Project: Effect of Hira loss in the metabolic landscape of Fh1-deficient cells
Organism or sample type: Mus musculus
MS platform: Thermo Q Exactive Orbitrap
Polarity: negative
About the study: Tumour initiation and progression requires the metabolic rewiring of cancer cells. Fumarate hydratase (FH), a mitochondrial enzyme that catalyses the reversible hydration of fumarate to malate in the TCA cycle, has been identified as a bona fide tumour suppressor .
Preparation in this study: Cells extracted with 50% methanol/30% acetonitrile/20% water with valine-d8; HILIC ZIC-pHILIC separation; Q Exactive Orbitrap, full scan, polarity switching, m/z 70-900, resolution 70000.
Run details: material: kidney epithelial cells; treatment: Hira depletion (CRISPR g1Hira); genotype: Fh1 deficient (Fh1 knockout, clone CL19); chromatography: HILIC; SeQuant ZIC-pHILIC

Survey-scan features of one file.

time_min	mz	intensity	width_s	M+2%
16.80	590.816	1.5e6	14	-
16.80	789.405	1.2e6	9	-
16.82	188.940	6.5e7	20	-
16.82	293.920	6.3e6	15	-
16.82	187.956	4.8e6	16	-
16.82	277.925	4.0e6	13	-
16.82	296.920	2.4e6	16	-
16.82	468.856	1.3e6	15	-
16.82	772.747	1.1e6	6	-
16.84	378.887	3.9e6	17	-
16.86	144.976	1.6e7	16	-
16.86	673.767	2.6e6	7	-
16.86	640.781	2.5e6	7	-
16.86	726.750	1.9e6	7	-
16.86	693.762	1.7e6	7	-
16.86	587.798	1.3e6	8	-
16.86	779.732	1.3e6	6	-
16.86	746.746	1.2e6	7	-
16.88	408.856	8.8e6	8	-
16.88	355.874	7.7e6	8	-
16.88	375.870	5.7e6	8	-
16.88	840.701	3.4e6	8	-
16.88	734.736	2.9e6	8	-
16.88	620.785	2.5e6	7	-
16.88	95.986	2.2e6	5	-
16.88	567.803	1.7e6	8	-
16.88	668.765	1.3e6	9	-
16.89	100.986	4.4e7	9	-
16.89	628.772	6.7e6	8	7
16.89	562.800	3.9e6	10	11
16.91	456.836	9.8e6	9	9
16.91	522.808	7.0e6	9	9
16.91	139.976	2.2e6	5	-
16.91	856.675	1.6e6	8	-
16.93	310.878	3.1e7	10	6
16.93	416.843	2.5e7	9	5
16.93	350.871	2.2e7	10	5
16.93	288.896	3.6e6	12	7
16.93	363.861	3.5e6	7	-
16.93	644.746	3.3e6	7	15
16.93	424.830	2.7e6	7	-
16.93	578.774	2.7e6	8	18
16.93	500.826	2.4e6	9	-
16.93	383.857	2.0e6	8	-
16.93	328.889	1.9e6	9	-
16.93	750.710	1.9e6	7	-
16.93	394.861	1.7e6	8	-
16.95	204.914	4.1e7	12	6
16.95	244.906	3.9e7	12	7
16.95	178.934	1.6e7	12	6
16.95	432.817	1.1e7	8	11
16.95	80.012	6.7e6	13	-
16.95	160.950	5.6e6	14	-
16.95	472.810	4.6e6	8	14
16.95	538.782	4.4e6	8	15
16.95	516.800	2.3e6	7	-
16.95	222.924	1.9e6	12	-
16.95	660.720	1.4e6	7	-
16.95	371.847	1.3e6	7	-
16.95	410.835	1.3e6	9	-
16.95	309.894	1.2e6	9	-
16.97	326.852	1.2e7	9	12
16.97	182.932	1.1e7	13	-
16.97	366.845	9.2e6	9	14
16.97	156.952	2.4e6	13	-
16.97	554.755	2.2e6	7	-
16.97	488.784	1.8e6	8	-
16.97	269.902	1.6e6	9	-
16.97	594.749	1.2e6	8	-
16.97	532.774	1.1e6	8	-
16.99	260.880	1.2e7	10	15
16.99	138.942	1.2e7	13	8
16.99	72.970	3.7e6	8	-
16.99	448.791	3.3e6	9	-
16.99	382.819	2.7e6	10	23
17.01	220.888	1.4e7	12	15
17.01	116.960	1.3e7	15	8
17.01	200.942	4.4e6	14	7
17.01	342.826	3.1e6	9	-
17.01	276.854	2.2e6	9	-
17.01	304.870	2.0e6	10	-
17.03	95.986	7.5e6	14	-
17.03	139.976	4.4e6	13	-
17.03	198.906	1.8e6	12	-
17.03	236.862	1.7e6	10	-
17.03	154.916	1.2e6	13	-
17.16	96.970	2.0e6	8	-
17.24	101.061	2.0e6	15	-
17.26	94.981	3.9e6	18	-
17.42	96.970	2.4e6	15	-
17.44	101.061	2.0e6	18	-
17.50	94.981	4.1e6	14	-
17.66	96.970	2.4e6	15	-
17.68	101.061	2.0e6	7	-
17.78	101.061	2.0e6	13	-
17.85	94.981	4.4e6	34	-
17.99	96.970	2.4e6	13	-
17.99	101.061	1.9e6	12	-
18.13	172.958	2.1e6	141	-
18.19	101.061	1.9e6	8	-
18.25	94.981	4.2e6	6	-
18.29	94.981	3.8e6	8	-
18.37	96.970	2.2e6	8	-
18.37	101.061	1.9e6	11	-
18.66	101.061	1.9e6	25	-
18.70	94.981	4.0e6	13	-
18.86	96.970	2.1e6	31	-
18.88	94.981	3.8e6	19	-
18.94	96.970	2.0e6	32	-
18.94	101.061	2.0e6	9	-
19.08	101.061	1.9e6	6	-
19.15	101.061	1.9e6	8	-
19.25	139.007	1.1e6	66	-
19.41	191.020	2.7e6	83	-
19.49	94.981	3.7e6	25	-
19.51	96.970	1.9e6	18	-
19.57	101.061	1.9e6	8	-
19.76	96.970	1.8e6	11	-
19.78	101.061	1.8e6	11	-
19.86	101.061	1.9e6	12	-
19.94	94.981	3.3e6	19	-
20.08	101.061	1.9e6	9	-
20.22	169.099	4.7e6	45	-
20.24	101.061	1.9e6	7	-
20.34	101.061	1.9e6	5	-
20.38	96.970	1.5e6	12	-
20.42	94.981	3.3e6	9	-
20.55	101.061	1.9e6	8	-
20.67	94.981	3.7e6	9	-
20.67	101.061	2.0e6	13	-
20.73	139.007	1.5e6	51	-
20.75	194.906	1.2e6	42	-
20.83	94.981	4.0e6	12	-
20.83	101.061	1.9e6	13	-
20.85	170.997	1.6e6	185	-
20.99	94.981	4.0e6	20	-
21.18	101.061	2.2e6	13	-
21.28	94.981	3.7e6	35	-
21.36	248.974	1.3e6	34	-
21.54	172.958	3.5e6	171	-
21.62	93.035	1.1e6	30	-
21.69	101.061	2.2e6	14	-
21.83	101.061	2.3e6	8	-
22.09	101.061	2.2e6	15	-
22.23	93.035	1.1e6	11	-
22.26	101.061	2.3e6	15	-
22.28	115.077	2.6e6	398	-
22.40	93.035	1.1e6	11	-
22.50	101.061	2.2e6	12	-
22.50	93.035	1.1e6	8	-
22.76	101.061	2.2e6	15	-
22.76	171.139	1.5e6	101	-
23.15	143.108	1.9e6	398	-
23.19	101.061	2.5e6	26	-
23.19	91.022	1.9e6	102	-
23.19	93.035	1.1e6	56	-
23.63	101.061	2.0e6	6	-
23.78	101.061	2.3e6	18	-
23.96	93.035	1.1e6	20	-
24.00	101.061	2.2e6	7	-
24.12	93.035	1.1e6	14	-
24.28	101.061	2.3e6	8	-
24.69	101.061	2.3e6	35	-
24.83	93.035	1.1e6	11	-
